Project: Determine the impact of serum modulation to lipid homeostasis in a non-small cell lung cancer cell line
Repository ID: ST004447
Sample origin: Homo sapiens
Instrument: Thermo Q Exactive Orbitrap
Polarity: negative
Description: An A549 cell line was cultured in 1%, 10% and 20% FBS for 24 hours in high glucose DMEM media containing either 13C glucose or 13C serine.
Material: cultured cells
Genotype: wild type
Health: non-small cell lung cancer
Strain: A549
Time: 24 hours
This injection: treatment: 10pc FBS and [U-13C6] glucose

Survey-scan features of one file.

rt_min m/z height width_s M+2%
25.77 523.510 4.4e4 24 -
25.78 825.194 6.7e4 65 -
25.78 1169.228 4.6e4 5 -
25.80 533.117 6.9e4 777 -
25.80 602.130 5.1e4 24 -
25.80 1061.223 4.4e4 10 -
25.80 565.145 5.1e4 110 -
25.80 1047.242 5.0e4 27 -
25.80 853.226 4.8e4 25 -
25.80 521.117 4.6e4 5 -
25.81 507.102 1.0e5 705 -
25.81 943.197 7.1e4 689 -
25.81 555.499 5.7e4 29 -
25.81 783.145 5.7e4 91 -
25.81 485.100 5.0e4 10 -
25.81 469.104 4.7e4 43 -
25.81 538.152 4.6e4 14 -
25.82 652.164 1.5e5 952 -
25.82 615.178 1.4e5 802 -
25.82 655.119 4.6e4 11 -
25.82 558.103 4.5e4 31 -
25.82 1013.711 4.5e4 5 -
25.83 933.195 5.7e4 151 -
25.83 738.202 5.2e4 11 -
25.83 1037.223 4.9e4 86 -
25.83 634.153 4.8e4 33 -
25.83 425.400 4.8e4 11 -
25.83 1033.226 4.4e4 20 -
25.84 340.203 7.8e4 819 -
25.84 913.136 4.5e4 21 -
25.85 730.194 1.8e5 980 -
25.85 719.132 6.3e4 26 -
25.86 537.149 2.3e5 965 -
25.86 749.141 2.0e5 1014 -
25.86 495.479 5.7e4 87 -
25.86 849.122 5.7e4 282 -
25.86 427.093 5.1e4 48 -
25.86 811.177 4.4e4 15 -
25.86 872.237 4.4e4 21 -
25.87 313.165 4.7e4 99 -
25.89 873.193 6.0e4 25 -
25.89 1174.247 4.8e4 7 -
25.91 737.140 1.9e5 1031 -
25.91 1183.235 6.3e4 106 -
25.91 988.221 5.7e4 130 -
25.91 1071.225 4.7e4 21 -
25.92 559.115 7.0e4 681 -
25.92 787.177 5.8e4 9 -
25.94 802.216 5.5e4 36 -
25.94 655.119 4.5e4 11 -
25.96 905.199 6.3e4 733 -
25.97 225.025 4.7e4 51 -
25.98 489.131 4.8e4 78 -
26.02 674.130 4.5e4 8 -
26.03 911.170 5.5e4 9 -
26.04 719.132 4.9e4 18 -
26.04 723.163 4.8e4 15 -
26.06 825.175 4.9e4 6 -
26.09 1178.253 4.8e4 5 -
26.13 860.194 5.4e4 25 -
26.13 461.100 5.3e4 68 -
26.13 1071.226 4.7e4 9 -
26.14 1017.217 5.6e4 105 -
26.14 1073.199 5.5e4 130 -
26.14 485.100 4.4e4 18 -
26.15 881.156 4.9e4 27 -
26.15 425.400 4.7e4 30 -
26.15 825.176 4.4e4 11 -
26.20 1169.227 4.6e4 17 -
26.20 976.213 4.4e4 8 -
26.22 924.207 5.8e4 20 -
26.22 606.116 5.2e4 16 -
26.26 817.141 5.4e4 25 -
26.30 913.136 4.6e4 17 -
26.31 538.152 4.5e4 21 -
26.31 880.155 4.4e4 17 -
26.32 1110.224 5.2e4 15 -
26.33 296.890 4.9e4 96 -
26.36 238.932 4.8e4 69 -
26.37 439.416 5.9e4 529 -
26.37 987.224 4.5e4 16 -
26.37 537.526 4.4e4 4 -
26.38 495.479 5.3e4 162 -
26.38 602.130 5.1e4 16 -
26.39 283.264 7.0e4 551 -
26.39 469.105 4.4e4 34 -
26.40 555.499 4.9e4 20 -
26.41 1037.223 5.0e4 16 -
26.43 738.202 4.4e4 9 -
26.44 655.119 4.5e4 15 -
26.49 817.141 4.6e4 3 -
26.51 969.214 5.9e4 30 -
26.51 1127.289 5.3e4 29 -
26.51 1013.242 4.9e4 9 -
26.52 860.194 4.7e4 15 -
26.54 802.157 5.2e4 13 -
26.54 810.199 4.7e4 42 -
26.54 975.183 4.6e4 20 -
26.54 583.531 4.4e4 14 -
26.55 1047.242 5.2e4 30 -
26.55 911.170 4.7e4 9 -
26.55 680.195 4.5e4 10 -
26.56 1009.183 5.8e4 54 -
26.56 1111.256 5.0e4 8 -
26.56 881.156 4.8e4 24 -
26.57 719.132 5.7e4 20 -
26.58 1078.193 4.6e4 12 -
26.59 738.143 4.6e4 14 -
26.60 802.216 5.4e4 47 -
26.60 825.176 5.3e4 24 -
26.60 1033.227 4.4e4 8 -
26.61 924.207 5.2e4 35 -
26.61 761.162 5.0e4 6 -
26.61 630.116 4.8e4 46 -
26.61 1127.289 4.8e4 11 -
26.63 697.149 4.8e4 7 -
26.63 982.194 4.8e4 4 -
26.63 951.244 4.4e4 4 -
26.64 1005.194 5.6e4 172 -
26.67 1194.280 5.6e4 134 -
26.67 577.116 4.6e4 14 -
26.68 606.116 5.6e4 21 -
26.69 543.097 4.7e4 11 -
26.69 787.177 4.6e4 14 -
26.70 889.189 5.8e4 55 -
26.71 761.162 5.6e4 7 -
26.73 1055.207 7.4e4 129 -
26.73 572.118 5.1e4 13 -
26.73 987.224 5.1e4 42 -
26.74 1013.242 4.8e4 44 -
26.75 663.160 7.2e4 812 -
26.75 1037.222 5.2e4 51 -
26.75 873.193 5.2e4 47 -
26.76 609.113 1.6e5 1026 -
26.76 738.143 4.8e4 75 -
26.76 597.131 4.7e4 24 -
26.76 659.149 4.4e4 4 -
26.77 1014.180 6.0e4 84 -
26.78 655.162 6.5e4 188 -
26.78 933.195 5.6e4 187 -
26.79 1045.719 6.7e4 320 -
26.80 1050.226 5.3e4 92 -
26.81 1185.295 5.9e4 273 -
26.81 538.152 4.9e4 61 -
26.81 805.204 4.8e4 46 -
26.82 634.153 4.5e4 31 -
26.83 923.210 6.4e4 95 -
26.84 555.483 5.9e4 5 -
26.84 719.132 5.3e4 9 -
26.84 661.185 5.0e4 79 -
26.85 655.119 4.6e4 9 -
26.85 1127.289 4.4e4 20 -
26.86 1078.194 5.9e4 14 -
26.88 872.237 4.5e4 39 -
26.90 1169.227 4.8e4 15 -
26.90 723.164 4.6e4 5 -
26.91 425.401 4.4e4 31 -
26.94 1136.210 5.9e4 8 -
26.94 988.221 5.4e4 7 -
26.94 751.126 4.5e4 12 -
26.95 1008.182 5.1e4 8 -
26.96 1071.225 4.7e4 28 -
26.99 631.136 4.4e4 8 -
27.01 555.483 4.6e4 10 -
27.02 217.030 4.4e4 5 -
27.05 555.499 5.2e4 35 -
27.06 602.130 5.3e4 55 -
27.06 609.560 4.6e4 11 -
27.07 1109.734 9.2e4 103 -
27.07 527.467 7.1e4 270 -
27.07 461.100 4.9e4 14 -
27.08 499.436 5.2e4 45 -
27.08 523.510 4.6e4 16 -
27.09 744.208 6.2e4 30 -
27.09 808.222 5.2e4 63 -
27.09 661.185 4.5e4 6 -
27.09 709.167 4.4e4 21 -
27.09 655.119 4.4e4 5 -
27.10 825.194 5.6e4 23 -
27.10 873.193 5.2e4 9 -
27.10 473.100 4.7e4 10 -
27.10 911.170 4.6e4 10 -
27.10 313.165 4.6e4 9 -
27.10 1033.227 4.6e4 8 -
27.10 507.122 4.5e4 12 -
27.13 225.025 5.1e4 43 -
27.15 719.132 5.6e4 19 -
27.16 1119.222 5.7e4 112 -
27.17 1114.240 4.7e4 55 -
27.20 1136.210 4.9e4 26 -
27.22 825.193 4.4e4 11 -
27.25 680.195 4.5e4 46 -
27.26 1169.226 4.4e4 18 -
27.26 873.193 4.4e4 7 -
27.27 751.125 5.9e4 35 -
27.27 1046.207 4.5e4 8 -
27.28 630.115 5.0e4 33 -
27.28 477.086 4.6e4 18 -
27.29 881.156 5.5e4 40 -
27.30 1008.183 5.1e4 27 -
27.30 811.176 4.5e4 5 -
27.30 787.177 4.4e4 22 -
27.31 817.141 5.4e4 28 -
27.34 783.144 5.1e4 15 -
27.38 825.175 5.6e4 54 -
27.39 1040.228 4.8e4 21 -
27.39 944.169 4.4e4 14 -
27.41 802.216 4.4e4 8 -
27.42 810.197 5.4e4 8 -
27.42 572.118 4.8e4 34 -
27.43 1104.242 4.9e4 28 -
27.43 972.190 4.5e4 17 -
27.44 558.103 4.4e4 4 -
27.47 911.169 5.2e4 68 -
27.47 787.177 5.1e4 11 -
27.47 526.107 4.9e4 7 -
27.48 796.179 4.9e4 12 -
27.49 1110.227 4.4e4 3 -
27.49 719.131 4.4e4 8 -
27.50 982.194 5.0e4 5 -
27.51 1072.196 4.8e4 27 -
27.52 889.189 5.6e4 54 -
27.53 873.193 5.1e4 10 -
27.54 783.144 5.3e4 63 -
27.54 1046.207 4.4e4 11 -
27.56 1137.212 5.6e4 97 -
27.56 796.178 4.8e4 6 -
27.58 1127.289 4.9e4 4 -
27.59 1071.226 5.0e4 7 -
27.59 499.436 4.6e4 8 -
27.59 853.226 4.4e4 18 -
27.60 969.214 4.8e4 39 -
27.60 1041.200 4.4e4 15 -
27.61 293.180 6.4e4 777 -
27.61 225.025 4.8e4 21 -
27.62 805.204 5.1e4 12 -
27.62 930.243 4.5e4 10 -
27.63 869.181 6.7e4 271 -
27.63 744.208 4.7e4 12 -
27.64 825.193 5.3e4 36 -
27.65 944.168 4.6e4 5 -
27.66 473.099 5.1e4 37 -
27.67 538.152 5.3e4 84 -
27.67 489.131 5.2e4 128 -
27.67 634.153 4.5e4 46 -
27.68 238.932 5.2e4 90 -
27.68 1013.242 4.6e4 41 -
27.69 810.198 5.1e4 7 -
27.70 677.141 9.3e4 823 -
27.70 794.171 8.4e4 720 -
27.70 866.230 4.9e4 12 -
27.70 709.167 4.4e4 12 -
27.70 1127.289 4.4e4 8 -
27.71 808.222 5.8e4 16 -
27.71 619.118 4.7e4 11 -
27.72 1078.193 6.8e4 9 -
27.72 1136.209 4.4e4 11 -
27.74 719.132 5.7e4 7 -
27.74 723.163 5.2e4 7 -
27.74 553.503 4.7e4 28 -
27.76 503.108 5.3e4 9 -
27.76 1168.256 5.0e4 39 -
27.76 427.093 4.8e4 7 -
27.76 507.121 4.7e4 3 -
27.79 873.193 5.5e4 24 -
27.79 577.116 4.6e4 5 -
27.80 509.494 5.6e4 171 -
27.80 602.130 5.2e4 31 -
27.80 1040.227 4.6e4 5 -
27.81 1063.274 6.3e4 249 -
27.81 599.147 6.0e4 705 -
27.81 1114.240 4.7e4 49 -
27.82 700.146 1.2e5 949 -
27.82 1007.211 6.0e4 314 -
27.82 817.141 5.3e4 38 -
27.82 313.165 4.8e4 75 -
27.84 744.208 6.6e4 30 -
27.84 485.100 5.1e4 92 -
27.85 697.149 4.9e4 32 -
27.85 881.155 4.7e4 7 -
27.85 1169.227 4.5e4 7 -
27.86 553.503 4.6e4 12 -
27.90 565.145 5.4e4 62 -
27.90 499.436 4.5e4 5 -
27.91 566.085 4.7e4 13 -
27.91 723.163 4.4e4 9 -
27.92 268.801 4.8e4 9 -
27.92 810.200 4.6e4 5 -
27.93 1101.236 6.2e4 5 -
27.93 751.125 5.4e4 12 -
27.93 975.183 4.5e4 12 -
27.94 1077.191 1.8e5 532 -
27.94 1013.712 5.0e4 2 -
27.94 1168.255 4.7e4 9 -
27.95 543.097 4.8e4 11 -
27.98 661.145 6.8e4 609 -
28.00 808.222 4.6e4 15 -
28.02 1037.222 5.1e4 33 -
28.05 1072.196 4.7e4 10 -
28.06 1169.225 4.5e4 4 -
28.07 231.932 4.6e4 37 -
28.09 298.156 7.7e4 770 -
28.09 619.118 4.7e4 9 -
28.11 982.193 5.1e4 11 -
28.11 969.214 4.7e4 15 -
28.13 485.100 4.4e4 15 -
28.16 1111.256 4.5e4 3 -
28.17 1040.227 5.0e4 28 -
28.19 751.125 4.8e4 17 -
28.20 1078.193 5.3e4 17 -
28.20 597.131 4.7e4 34 -
28.20 680.195 4.4e4 9 -
28.21 808.222 5.3e4 16 -
28.22 1041.199 5.4e4 15 -
28.22 1046.206 4.8e4 10 -
28.24 747.145 4.6e4 7 -
28.25 975.183 4.5e4 7 -
28.25 1069.210 4.4e4 9 -
28.26 713.158 7.9e4 351 -
28.29 796.179 4.8e4 14 -
28.32 1013.714 4.5e4 3 -
28.33 1142.207 5.2e4 15 -
28.34 1047.242 5.0e4 110 -
28.34 866.230 4.6e4 19 -
28.35 521.117 4.4e4 21 -
28.37 976.214 4.4e4 18 -
28.38 661.185 4.9e4 74 -
28.41 1071.225 4.9e4 48 -
28.42 719.130 5.6e4 9 -
28.43 730.157 7.7e4 601 -
28.43 982.194 4.4e4 6 -
28.43 969.214 4.4e4 26 -
28.44 1114.240 4.9e4 45 -
28.44 981.206 4.4e4 22 -
28.45 1057.209 8.9e4 681 -
28.46 1110.225 4.6e4 7 -
28.46 499.436 4.5e4 4 -
28.47 268.801 4.6e4 19 -
28.47 808.222 4.5e4 8 -
28.49 923.210 6.5e4 193 -
28.49 1072.197 4.9e4 4 -
28.49 796.178 4.8e4 23 -
28.50 634.153 5.4e4 15 -
28.51 312.172 1.7e5 829 -
28.51 425.400 5.6e4 95 -
28.51 1040.228 4.5e4 22 -
28.52 1041.200 5.0e4 8 -
28.55 911.170 4.7e4 10 -
28.60 783.144 5.5e4 40 -
28.61 976.214 5.1e4 14 -
28.61 873.194 4.9e4 15 -
28.62 808.222 4.7e4 15 -
28.68 602.130 4.7e4 49 -
28.68 697.149 4.6e4 6 -
28.69 572.119 4.7e4 8 -
28.69 485.100 4.5e4 30 -
28.69 913.137 4.4e4 10 -
28.70 825.193 4.9e4 4 -
28.72 647.130 5.4e4 52 -
28.72 719.130 4.8e4 7 -
28.72 1105.214 4.4e4 36 -
28.73 969.214 5.1e4 7 -
28.73 1142.206 4.9e4 13 -
28.76 1078.193 6.3e4 4 -
28.76 860.194 5.8e4 106 -
28.76 1046.205 5.5e4 8 -
28.76 1033.227 5.0e4 7 -
28.78 817.142 5.9e4 55 -
28.78 972.190 4.6e4 5 -
28.78 1169.226 4.5e4 58 -
28.79 981.205 5.0e4 10 -
28.80 1047.242 4.4e4 12 -
28.81 1037.223 5.0e4 40 -
28.81 313.165 4.6e4 24 -
28.81 566.085 4.4e4 13 -
28.83 723.163 4.8e4 27 -
28.83 477.086 4.6e4 37 -
28.83 567.122 4.4e4 9 -
28.84 543.097 4.5e4 36 -
28.86 719.131 4.7e4 9 -
28.87 1078.193 6.2e4 15 -
28.88 1013.242 4.6e4 17 -
28.91 558.103 4.5e4 12 -
28.92 1137.211 4.6e4 7 -
28.93 972.191 4.6e4 3 -
28.95 469.104 4.8e4 37 -
28.96 1142.207 4.7e4 8 -
28.97 553.504 4.5e4 52 -
28.98 738.143 4.8e4 16 -
28.98 825.193 4.4e4 9 -
29.01 1063.274 5.4e4 69 -
29.03 911.170 5.5e4 26 -
29.03 566.085 4.4e4 8 -
29.05 987.224 4.6e4 27 -
29.06 969.214 4.6e4 12 -
29.07 1071.225 5.4e4 31 -
29.07 1110.224 5.3e4 17 -
29.07 805.204 4.7e4 13 -
29.08 879.183 8.6e4 509 -
29.08 538.152 4.8e4 20 -
